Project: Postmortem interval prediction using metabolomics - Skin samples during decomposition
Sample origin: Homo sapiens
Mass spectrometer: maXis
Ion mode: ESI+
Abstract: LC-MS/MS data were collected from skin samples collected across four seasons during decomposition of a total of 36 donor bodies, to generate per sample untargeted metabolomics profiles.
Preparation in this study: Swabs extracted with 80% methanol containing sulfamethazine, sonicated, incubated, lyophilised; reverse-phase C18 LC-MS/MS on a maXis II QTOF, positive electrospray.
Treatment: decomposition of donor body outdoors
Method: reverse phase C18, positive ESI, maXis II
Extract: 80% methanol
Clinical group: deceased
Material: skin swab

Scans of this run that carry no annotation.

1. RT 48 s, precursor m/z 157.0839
157.083:100 97.067:7 139.110:5 90.977:4 110.095:4 137.020:4 111.040:3

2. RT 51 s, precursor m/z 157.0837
157.084:100 139.039:6 141.046:3 127.969:3

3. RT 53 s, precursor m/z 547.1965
337.095:100 338.107:28 233.072:14 365.153:7 337.035:5 417.068:4 401.156:4 339.077:4 442.031:3 226.923:3

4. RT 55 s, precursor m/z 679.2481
365.135:100 337.107:55 366.142:29 338.112:9 367.132:6 339.097:6

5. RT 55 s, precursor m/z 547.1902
337.108:100 233.077:28 338.077:16 339.119:9 335.180:9 337.031:8 338.048:8 401.070:7 208.036:7 233.041:7

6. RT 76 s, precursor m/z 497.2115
337.107:100 338.104:35 479.308:11 313.069:9 323.951:9 481.374:7 336.219:6 389.057:6 338.068:6 289.111:6

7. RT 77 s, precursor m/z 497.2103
337.104:100 338.114:14 339.110:11 338.041:8 233.084:7 378.128:4 365.113:4 338.331:3 382.272:3

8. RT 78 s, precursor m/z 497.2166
337.102:100 338.116:15 338.082:12 172.980:7 261.111:7 339.114:7 336.688:6 336.987:5 267.040:5 339.035:5

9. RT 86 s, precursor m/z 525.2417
365.142:100 337.100:42 365.070:38 366.151:33 489.173:25 297.018:24 366.123:19 477.276:17 359.992:16 368.113:15

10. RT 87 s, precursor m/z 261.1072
213.107:100 177.124:44

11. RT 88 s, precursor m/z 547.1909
337.105:100 339.100:20 338.112:17 337.047:16 233.089:11 365.139:11 338.086:11 255.053:10 167.030:9 299.151:8

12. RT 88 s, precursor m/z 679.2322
365.133:100 337.099:63 366.140:45 367.131:11 337.045:9 338.081:8 338.107:8 375.144:6 339.126:5 381.975:5

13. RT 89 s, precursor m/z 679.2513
365.132:100 337.104:54 366.127:17 365.054:11 338.114:11 337.033:7 364.998:7 366.063:6 340.100:5 339.079:4

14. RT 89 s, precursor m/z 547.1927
337.103:100 337.056:21 338.091:20 233.081:13 336.957:10 233.053:9 339.114:7 339.287:4 444.997:4 417.145:4

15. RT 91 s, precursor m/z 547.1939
337.106:100 233.077:35 338.108:33 337.025:13 371.072:13 234.073:10 263.068:10 389.026:9 415.163:9 232.917:8

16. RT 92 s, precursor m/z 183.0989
183.096:100 159.975:20 140.094:5

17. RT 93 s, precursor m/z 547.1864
337.097:100 233.079:25 338.107:15 339.115:11 365.098:8 178.999:8 233.036:8 337.976:7 197.017:4 80.985:3

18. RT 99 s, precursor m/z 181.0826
181.077:100 180.049:12 181.128:11

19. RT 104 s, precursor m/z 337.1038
337.103:100 335.156:4 181.081:4 113.893:3 181.058:3 295.199:3 331.730:1 326.968:1

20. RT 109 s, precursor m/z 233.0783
233.071:100 232.703:14

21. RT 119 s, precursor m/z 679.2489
365.131:100 337.102:68 366.141:45 338.088:9 367.126:6 257.048:5 243.101:4 261.113:4 263.071:3 215.121:3

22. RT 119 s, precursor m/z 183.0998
183.099:100 86.034:13 99.045:12 164.109:12 159.974:12 165.083:11 124.081:10

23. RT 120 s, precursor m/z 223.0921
223.090:100 207.084:14 141.095:9

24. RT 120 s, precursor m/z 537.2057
337.103:100 338.112:19 303.078:13 303.063:11 337.062:10 337.037:10 336.993:8 293.048:5 435.127:5 285.011:5

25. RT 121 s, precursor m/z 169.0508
141.057:100 109.061:86

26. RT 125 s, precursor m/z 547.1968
337.105:100 338.112:32 203.142:14 233.073:11 311.263:8 545.138:7 266.180:6 338.072:6 399.070:6 233.039:6

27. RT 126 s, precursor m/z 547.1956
337.105:100 338.108:33 233.076:21 303.092:13 235.041:10 365.134:10 187.019:10 507.240:10 285.168:8 336.746:7

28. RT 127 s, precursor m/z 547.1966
337.106:100 233.082:21 338.109:20 149.069:10 257.123:9 303.092:8 233.040:8 338.058:7 368.131:7 303.069:7

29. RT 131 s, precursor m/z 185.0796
153.046:100 109.062:57 154.074:56 167.097:30 153.977:28 168.115:25 152.817:18

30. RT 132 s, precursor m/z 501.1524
501.149:100 239.085:6 317.090:6 159.103:5 283.075:5 171.067:5 338.115:5 337.103:4 338.089:4 483.114:4

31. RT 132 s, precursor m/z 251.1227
251.125:100 209.118:10

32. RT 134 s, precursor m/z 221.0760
202.102:100 179.104:55

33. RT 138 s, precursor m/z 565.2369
251.121:100 365.116:18 337.076:15 253.125:14 252.131:11 303.097:9 445.118:8 211.086:7 303.054:7 435.075:7

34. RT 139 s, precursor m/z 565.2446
251.126:100 337.103:20 252.123:11 123.084:7 385.167:7 167.068:7 414.191:6 284.101:6 409.056:6 327.147:5

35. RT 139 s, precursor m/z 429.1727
251.133:100 221.101:37 201.079:34 167.068:32 97.056:27 151.072:26 144.091:26 159.121:25 315.030:25 168.063:23

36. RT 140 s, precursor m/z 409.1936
409.194:100 267.061:11 233.075:11 365.239:10 241.159:10 207.054:8 268.985:8 339.222:6 391.175:4 407.293:2

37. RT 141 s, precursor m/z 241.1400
241.141:100 223.134:18 164.080:13 225.115:13 173.136:11 177.930:6

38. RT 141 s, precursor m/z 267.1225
267.119:100 95.042:27 243.056:25 179.004:20 97.094:18 189.125:17 175.080:5

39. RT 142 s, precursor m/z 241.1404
241.140:100 207.120:32 223.112:29 195.100:19 165.130:18 223.132:17 224.200:15 239.127:13 201.182:10

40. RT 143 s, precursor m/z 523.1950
337.104:100 338.109:27 365.138:13 175.062:9 283.148:6 483.242:6 338.076:6 285.052:5 255.034:5 289.100:5

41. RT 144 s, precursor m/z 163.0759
163.078:100 105.035:40 105.015:19

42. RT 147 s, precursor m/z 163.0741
163.073:100 105.021:17 105.040:15 107.059:5

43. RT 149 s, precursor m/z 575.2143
337.105:100 365.138:94 261.106:23 233.076:17 366.139:16 262.114:15 338.112:12 265.153:11 263.087:9 261.066:8

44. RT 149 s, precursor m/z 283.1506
283.150:100 265.255:10 247.249:7 281.130:6 91.057:6 97.104:5 265.097:5 243.044:5 265.135:5 261.068:4

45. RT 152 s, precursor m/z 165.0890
165.086:100 121.072:20

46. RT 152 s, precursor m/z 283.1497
283.149:100 281.108:10 265.134:9 99.042:8 151.016:7 193.128:7 266.139:7 247.115:5 145.018:5 227.142:5

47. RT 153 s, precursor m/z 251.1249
251.122:100 233.068:14 235.096:12 191.077:8 205.069:6

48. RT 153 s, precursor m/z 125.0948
125.095:100 125.057:20 124.096:18

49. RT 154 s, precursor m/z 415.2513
415.247:100 133.085:81 89.064:61 177.113:41 265.174:34 371.233:33 372.223:30 176.093:28 235.130:24 219.138:23

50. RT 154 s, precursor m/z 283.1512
283.150:100 125.060:16 121.105:15 181.998:15 91.055:14 133.103:14 171.142:13 265.144:13 267.142:13 187.103:13

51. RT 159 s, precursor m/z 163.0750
163.078:100 105.036:13 121.102:12 119.089:9 104.999:5

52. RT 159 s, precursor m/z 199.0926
199.094:100 97.105:23 163.065:20 185.070:19 182.085:15 181.093:15 167.108:12

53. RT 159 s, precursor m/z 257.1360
257.139:100 81.072:11 125.060:11 223.059:10 89.041:9 169.069:9 180.111:8 209.124:7 208.142:7 241.138:7

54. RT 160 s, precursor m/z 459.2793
133.080:100 177.105:97 233.085:84 257.138:71 261.109:68 239.140:62 371.234:62 323.179:52 457.294:52 175.100:48

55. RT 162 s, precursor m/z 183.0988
159.970:100 123.076:87 107.076:68 167.096:62 165.089:49

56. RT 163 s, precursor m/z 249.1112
249.109:100 187.076:9 159.082:6 173.070:5 213.124:4 216.068:4 158.077:4 130.070:4 191.046:4 190.062:3

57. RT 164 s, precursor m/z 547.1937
337.104:100 337.062:17 338.103:16 181.050:6 545.213:5 233.071:5 339.102:5 155.112:4 249.128:4 545.151:4

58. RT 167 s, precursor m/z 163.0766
163.076:100 105.036:27

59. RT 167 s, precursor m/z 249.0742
133.086:100 235.040:94 188.120:84 147.021:77 231.114:76 205.084:73 233.148:70 193.079:69 173.056:63 233.122:59

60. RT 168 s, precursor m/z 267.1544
267.153:100 249.112:12 265.110:8 135.091:6 171.116:6 97.067:4 249.163:4 195.093:4 248.138:4 141.095:4

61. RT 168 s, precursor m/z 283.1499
283.147:100 163.073:17 265.141:17 121.033:16 123.081:12 98.023:11 129.062:10 139.084:10 265.104:10 233.075:10

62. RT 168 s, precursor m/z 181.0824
122.110:100 121.090:89 159.965:84 97.020:79 141.055:57

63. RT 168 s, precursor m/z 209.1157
209.112:100 149.056:77 183.135:36 148.973:22 191.141:18 153.069:18 170.110:17 85.043:16 93.066:16 167.132:15

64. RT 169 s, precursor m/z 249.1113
249.109:100 204.081:6 233.093:5 189.089:5 205.074:5 187.085:5 184.057:5 146.073:4 124.078:4 189.069:4

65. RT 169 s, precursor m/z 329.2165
329.218:100 149.067:11 285.109:10 313.140:10 175.071:9 238.037:8 155.115:8 219.072:8 253.124:8 311.183:8

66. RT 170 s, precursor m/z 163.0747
163.071:100 105.034:39 123.085:11 97.988:8

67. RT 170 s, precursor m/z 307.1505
307.148:100 285.054:15 289.139:14 228.068:11 267.133:11 105.035:11 203.136:11 230.094:11 235.071:11 251.152:9

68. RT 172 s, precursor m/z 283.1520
283.150:100 265.146:34 247.247:31 281.137:28 247.171:24 219.128:20 167.102:18 223.085:18 189.037:18 95.053:16

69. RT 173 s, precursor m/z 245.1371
189.114:100 227.159:94 211.138:77 227.134:65 194.124:60 107.092:49 227.101:49 155.111:48 193.133:41 209.134:38

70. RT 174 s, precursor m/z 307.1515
249.104:100 247.169:50 167.065:49 229.065:47 99.010:41 237.063:41 133.095:40 265.106:39 195.036:38 181.118:30

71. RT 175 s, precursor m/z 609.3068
267.155:100 365.142:26 268.164:12 295.153:9 292.125:8 337.107:8 591.298:7 293.131:7 133.086:7 265.137:7

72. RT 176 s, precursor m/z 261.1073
261.106:100 227.149:13 143.093:8 95.075:7 183.138:6 220.169:6 143.115:6 216.120:6 242.181:6 259.166:6

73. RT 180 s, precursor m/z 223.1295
223.130:100 205.127:11 125.089:11 99.041:10 167.109:9 103.038:8 127.074:8 159.965:6 165.081:5

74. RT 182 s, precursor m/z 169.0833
110.071:100 108.045:85 141.125:81 106.032:76 153.075:37

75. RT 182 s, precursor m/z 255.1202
143.072:100 163.079:88 166.133:61 238.156:45 109.040:44 222.082:43 173.092:39 177.128:39 209.121:39 153.015:38

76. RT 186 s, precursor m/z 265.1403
265.137:100 249.149:16 209.118:12 115.073:6 245.087:6 197.115:6 159.117:5 247.148:5 99.049:5 153.088:5

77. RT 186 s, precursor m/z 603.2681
415.161:100 263.079:29 245.071:25 415.106:21 365.144:20 416.165:17 227.058:17 395.195:15 365.112:11 395.159:10

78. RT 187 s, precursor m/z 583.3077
395.202:100 267.157:80 337.114:17 396.210:13 245.074:10 337.090:10 279.125:9 211.170:9 338.189:8 143.070:8

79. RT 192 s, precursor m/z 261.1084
261.106:100 183.143:12 161.088:8 227.125:8 257.032:8 215.022:8 99.080:8 245.144:8 203.056:6 107.088:6

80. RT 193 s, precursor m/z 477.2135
107.050:100 267.149:86 339.159:84 321.142:75 265.131:64 149.059:46 173.102:45 268.165:45 357.176:44 381.174:42

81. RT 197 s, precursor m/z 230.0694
105.034:100 230.071:48 197.014:47 215.022:39 149.062:30 179.002:28 207.055:23 213.103:14 160.991:14 150.064:13

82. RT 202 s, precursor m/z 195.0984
195.100:100 86.122:22 107.070:15 99.025:15 150.088:11 179.077:10 177.122:8

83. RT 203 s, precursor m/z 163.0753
163.073:100 105.031:29 148.551:14 119.092:12

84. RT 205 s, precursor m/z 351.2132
351.209:100 235.093:20 293.132:14 349.170:9 333.207:8 183.106:7 333.159:5 349.193:5 181.048:5 325.117:5

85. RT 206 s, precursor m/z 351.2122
349.195:100 235.089:52 307.142:43 349.163:38 334.153:33 331.161:32 99.047:32 125.075:29 260.170:28 285.080:28

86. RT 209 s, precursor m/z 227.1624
209.145:100 127.078:99 191.148:36 105.020:36 149.062:27 93.070:25 128.075:24 128.121:24 127.117:23 225.152:23

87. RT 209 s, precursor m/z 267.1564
267.154:100 263.059:12 192.139:10 249.153:10 191.095:9 85.102:8 195.103:8 177.097:8 96.092:8 111.044:7

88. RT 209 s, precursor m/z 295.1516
295.153:100 293.167:28 155.094:20 148.100:17 293.118:17 293.146:16 268.063:16 143.077:16 106.037:15 278.134:15

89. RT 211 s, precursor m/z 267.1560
191.123:100 265.109:82 123.045:62 189.088:53 230.130:47 149.049:44 251.115:43 203.134:42 257.056:38 180.067:36

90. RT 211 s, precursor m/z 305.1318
305.136:100 109.084:17 303.146:14 267.129:13 303.090:13 247.124:13 96.056:12 105.032:12 214.035:11 287.181:10

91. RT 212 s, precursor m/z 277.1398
277.140:100 235.128:21 216.047:20 111.057:14 217.158:14 223.121:14 173.091:13 157.079:13 203.129:13 213.113:12

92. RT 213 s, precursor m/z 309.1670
309.167:100 169.086:10 307.123:9 85.030:9 187.111:8 286.066:8 157.130:8 121.100:7 227.040:6 273.174:6

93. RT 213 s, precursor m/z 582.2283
133.085:100 177.112:68 582.234:60 268.078:59 267.150:43 89.057:41 221.138:36 337.106:33 268.161:29 265.149:25

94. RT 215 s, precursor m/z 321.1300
321.130:100 303.140:10 109.100:8 123.036:7 305.066:7 149.042:6 260.097:6 289.055:6 93.069:6 105.032:6

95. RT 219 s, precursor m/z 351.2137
349.198:100 349.160:59 333.192:23 211.132:23 246.097:19 109.064:13 101.051:13 139.081:13 199.982:12 348.165:12

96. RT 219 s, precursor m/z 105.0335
105.034:100 105.070:27 105.007:18

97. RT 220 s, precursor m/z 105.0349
105.034:100 105.005:15 104.996:13 105.144:6

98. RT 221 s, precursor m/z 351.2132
351.211:100 349.189:45 333.193:15 349.145:13 335.178:10 301.093:10 211.134:9 213.117:9 165.093:8 127.078:8

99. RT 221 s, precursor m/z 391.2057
389.251:100 389.194:15 227.136:10 312.121:8 109.072:7 373.203:7 389.116:7 383.098:6 251.122:6 175.170:6

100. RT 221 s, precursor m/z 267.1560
267.152:100 251.207:20 249.114:14 81.074:11 169.051:11 205.157:10 109.042:10 245.097:10 99.082:10 265.171:9

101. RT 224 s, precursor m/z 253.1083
170.048:100 172.047:23 184.152:20 253.110:20 153.019:18 167.130:9 155.011:9 171.047:9 159.159:8 125.102:8

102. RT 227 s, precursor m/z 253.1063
170.045:100 184.149:89 172.044:71 153.022:50 177.102:31 109.065:30 167.137:29 173.056:26 95.086:25 125.105:24

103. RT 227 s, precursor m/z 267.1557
249.133:100 125.090:90 249.043:85 209.139:82 191.072:80 119.087:71 139.145:71 193.127:71 215.011:70 265.176:70

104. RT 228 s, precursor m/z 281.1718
281.170:100 274.091:23 219.139:22 191.000:20 181.130:19 245.165:19 205.059:17 265.055:17 133.065:16 155.055:16

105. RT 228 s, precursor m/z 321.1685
319.193:100 319.148:59 105.038:58 95.048:53 305.180:53 167.065:49 319.128:48 165.128:43 181.018:41 222.124:41

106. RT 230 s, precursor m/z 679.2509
365.134:100 337.103:49 335.182:29 366.141:17 338.103:10 351.203:4 384.199:4 337.044:4 307.177:4 157.103:3

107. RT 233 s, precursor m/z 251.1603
251.159:100 191.105:7 145.104:3 101.099:3 111.044:3 127.115:3 192.093:3 170.041:2 195.036:2 120.154:2

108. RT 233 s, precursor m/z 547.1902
337.106:100 338.109:18 335.181:14 233.075:12 338.061:7 337.036:5 339.109:5 338.033:4 234.072:4 336.978:3

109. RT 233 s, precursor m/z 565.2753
337.102:100 338.106:19 365.125:11 563.283:8 251.160:7 250.151:6 251.122:5 133.079:5 179.119:5 427.163:4

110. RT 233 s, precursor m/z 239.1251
239.122:100 163.070:22 105.034:11 106.040:10 233.076:9 202.152:8 82.072:8 223.206:8 117.087:7 155.083:7

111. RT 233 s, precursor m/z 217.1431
217.141:100 105.033:53 136.118:18 215.019:17 135.112:15 199.140:14 97.060:13 123.016:12 115.064:12 94.077:12

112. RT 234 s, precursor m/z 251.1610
251.160:100 93.066:5 123.117:4 204.141:4 160.992:4 221.037:4 147.064:4 85.071:3 170.040:3 235.133:3

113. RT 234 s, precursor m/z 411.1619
409.241:100 351.138:85 409.190:32 291.127:26 291.093:23 125.105:21 141.089:21 352.109:21 270.186:19 233.079:18

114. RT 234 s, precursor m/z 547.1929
337.103:100 338.109:19 233.081:16 337.051:10 339.099:4

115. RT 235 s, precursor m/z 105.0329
105.033:100 105.071:23 105.005:14

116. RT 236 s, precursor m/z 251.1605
251.162:100 246.155:18 105.033:16 209.151:13 167.131:10 125.099:10 234.105:10 249.139:10 113.057:9 233.166:9

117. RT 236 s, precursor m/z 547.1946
337.102:100 261.109:26 338.109:17 336.989:13 307.177:11 545.264:10 233.081:9 335.177:9 307.123:9 335.136:9

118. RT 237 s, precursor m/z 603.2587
365.133:100 261.109:20 366.141:17 337.104:9 365.062:5 95.046:4 409.055:4 365.200:4 265.145:4 363.169:3
